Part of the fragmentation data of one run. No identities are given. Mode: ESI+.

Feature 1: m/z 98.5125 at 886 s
w (below 5%)	77.0006 77.9975 88.0077 89.0957 89.9649 90.9472 95.0106 96.9349
m (5-25%)	86.0070 97.0097
s (above 25% of base peak)	87.0050 96.0097

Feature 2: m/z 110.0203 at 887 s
w (below 5%)	88.0051 90.9462 95.0115 97.0092 99.9481 106.0149 107.0192 108.0176
m (5-25%)	77.9985 86.0068 98.0136 99.0132 105.0143 110.0196
s (above 25% of base peak)	87.0046 96.0098

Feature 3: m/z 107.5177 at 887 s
m (5-25%)	77.9916 96.0084 98.0133
s (above 25% of base peak)	86.0061 95.0115 97.9859

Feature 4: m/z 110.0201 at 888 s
w (below 5%)	86.0059 88.0052 90.9483 95.0124 97.0105 99.9473 106.0168 107.0166 108.0185
m (5-25%)	77.9995 98.0148 105.0149 110.0198
s (above 25% of base peak)	87.0047 96.0095 99.0135

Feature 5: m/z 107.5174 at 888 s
m (5-25%)	85.0095 87.0032 88.9533 91.9556 92.0910 94.0122 98.0109 104.0072
s (above 25% of base peak)	86.0070 95.0104 96.0117

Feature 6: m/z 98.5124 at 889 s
w (below 5%)	74.9534 82.9951 85.8999 86.0071 86.9406 87.1214 88.0045 89.0082 89.9609 90.0085 97.0082
m (5-25%)	77.9992 90.9460 95.0115
s (above 25% of base peak)	87.0047 96.0095

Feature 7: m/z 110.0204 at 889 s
w (below 5%)	88.0042 95.0126 97.0099 99.9484 106.0139 107.0197 108.0194
m (5-25%)	77.9990 86.0069 98.0145 105.0150 110.0208
s (above 25% of base peak)	87.0044 96.0096 99.0132

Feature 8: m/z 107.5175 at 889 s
m (5-25%)	87.0039 88.9319 90.9023 94.9941 95.0122 97.9562 99.0098 99.9464 104.0141
s (above 25% of base peak)	86.0074

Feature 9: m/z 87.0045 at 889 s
m (5-25%)	86.4952
s (above 25% of base peak)	86.0074 87.0028

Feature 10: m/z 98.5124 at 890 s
w (below 5%)	77.9999 86.0061 88.0046 90.9479 95.0122 97.0099
s (above 25% of base peak)	87.0046 96.0099

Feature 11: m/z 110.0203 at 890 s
w (below 5%)	82.9971 86.0059 88.0054 90.9475 95.0119 97.0096 99.9464 106.0157 107.0171 108.0195
m (5-25%)	77.9990 98.0148 105.0145 110.0209
s (above 25% of base peak)	87.0044 96.0096 99.0136

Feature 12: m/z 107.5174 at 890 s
m (5-25%)	88.9516 96.0074 98.0139 98.9500 104.0175 105.0134
s (above 25% of base peak)	86.0061 86.9999 95.0119

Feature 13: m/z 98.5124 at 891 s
w (below 5%)	77.9981 82.9964 86.0069 90.9484 95.0122 97.0111
s (above 25% of base peak)	87.0047 96.0099

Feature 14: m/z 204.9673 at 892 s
m (5-25%)	105.0302 108.9562 128.9508 132.9831 139.9888 146.9566 150.9837 160.0123 162.0099 169.0203 172.0238 175.0363 176.9729 181.0333 181.9442 182.9150 184.0302 185.0410 186.9505 191.8862 192.0803 197.8920 200.9708 201.8681 204.9684
s (above 25% of base peak)	114.9710 131.9770 192.0400

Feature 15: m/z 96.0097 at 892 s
s (above 25% of base peak)	86.0060

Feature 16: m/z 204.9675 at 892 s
m (5-25%)	114.9710 123.9454 124.9652 128.9627 129.9804 131.9291 133.0396 135.9480 139.9575 142.9715 143.9806 144.9190 153.0397 169.9798 180.9561 184.0435 185.0598 186.0566 199.9430 200.1626 200.9453
s (above 25% of base peak)	146.9613 160.0168 169.0254 172.0254 181.0311 186.9583 192.0384

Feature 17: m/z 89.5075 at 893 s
w (below 5%)	77.9999 86.0079
s (above 25% of base peak)	87.0048

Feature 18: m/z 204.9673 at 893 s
m (5-25%)	108.9582 113.9394 115.9813 117.0560 128.0522 128.9512 131.9778 132.0202 142.0809 146.9618 147.0437 150.9712 155.9801 163.9471 167.0357 169.0221 176.9681 181.0357 181.9492 184.0319 186.0610 186.9552 200.0838
s (above 25% of base peak)	114.9734 160.0166 172.0281 185.0597 192.0389

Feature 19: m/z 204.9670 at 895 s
m (5-25%)	90.9494 108.9603 115.9794 119.9529 128.0595 129.0723 130.9662 131.0518 131.9733 136.0098 146.9586 155.9738 160.0707 167.0857 172.9809 181.0204 182.9622 183.0343 186.9595 188.0423 199.0405 203.1613
s (above 25% of base peak)	128.9530 160.0172 172.0279 181.9518 185.0592 192.0379

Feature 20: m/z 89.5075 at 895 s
w (below 5%)	86.0054
m (5-25%)	77.9990
s (above 25% of base peak)	87.0045

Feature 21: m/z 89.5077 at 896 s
w (below 5%)	86.0061 88.0074
m (5-25%)	77.9999
s (above 25% of base peak)	87.0048

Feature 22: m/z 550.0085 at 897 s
w (below 5%)	95.0086 113.9625 151.9785 184.9505 229.9250 247.9379 250.9267 257.9281 283.2697 321.9315 433.9522 485.7910 517.7499 523.9466 526.4944 528.9882 536.9958 537.4959 539.0037 539.5092 550.0076
m (5-25%)	115.9598 133.9685 525.9979 527.4946 527.9960 538.5034
s (above 25% of base peak)	526.9965

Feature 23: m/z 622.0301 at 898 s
w (below 5%)	105.0019 204.9749 213.9627 214.0500 225.9371 226.8867 266.9352 283.9524 288.9483 308.9305 311.9635 328.9351 331.9484 351.9666 354.9571 568.1443 594.1377
m (5-25%)	147.9534 245.9417 248.9794 269.9372 287.9502 289.9426 290.9276 336.7979 455.9864 549.9068
s (above 25% of base peak)	622.0307

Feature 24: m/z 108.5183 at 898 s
w (below 5%)	76.9733 80.9503 88.0033 95.0309 97.9507 100.9462 102.9500 105.0149 106.0240
m (5-25%)	77.9989 86.0066 90.9499 95.0126 97.0104 99.0123 99.9463
s (above 25% of base peak)	87.0047 96.0100

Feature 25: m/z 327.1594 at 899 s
m (5-25%)	152.0562 162.8835 183.1188 189.8899 190.8739 198.8916 207.8869 213.0551 215.8983 216.8575 227.0745 239.0727 244.8687 259.0948 264.8814 272.1010 280.8853 281.8767 285.1074 286.9681 296.8158 302.8634
s (above 25% of base peak)	180.8878 226.8933 246.8573 271.1002 282.8847 327.1577

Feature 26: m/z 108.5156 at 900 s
w (below 5%)	74.9419 77.0008 77.9118 78.1009 81.9372 82.9993 88.0063 88.9533 93.9572 95.0142 97.9542 98.0125 99.0129 100.9461 102.9547 104.0175 105.0155 106.0154
m (5-25%)	78.0015 86.0051 90.9473 97.0101
s (above 25% of base peak)	87.0047 96.0100 99.9486

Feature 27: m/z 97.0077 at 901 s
w (below 5%)	74.9343 86.0087 95.0123 97.0100
m (5-25%)	77.9999 88.9546 90.9473
s (above 25% of base peak)	87.0042

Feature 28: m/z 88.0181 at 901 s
s (above 25% of base peak)	78.0010 86.0000

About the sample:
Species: Citrus sinensis
Acquired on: maXis 4G
Preparation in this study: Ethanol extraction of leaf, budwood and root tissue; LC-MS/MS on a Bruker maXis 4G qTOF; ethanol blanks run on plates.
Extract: ethanol
Genotype: rootstock Swingle
Material: Leaf
Strain: Valencia scion
Disease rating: 2.5
Setting: orchard grove
Title: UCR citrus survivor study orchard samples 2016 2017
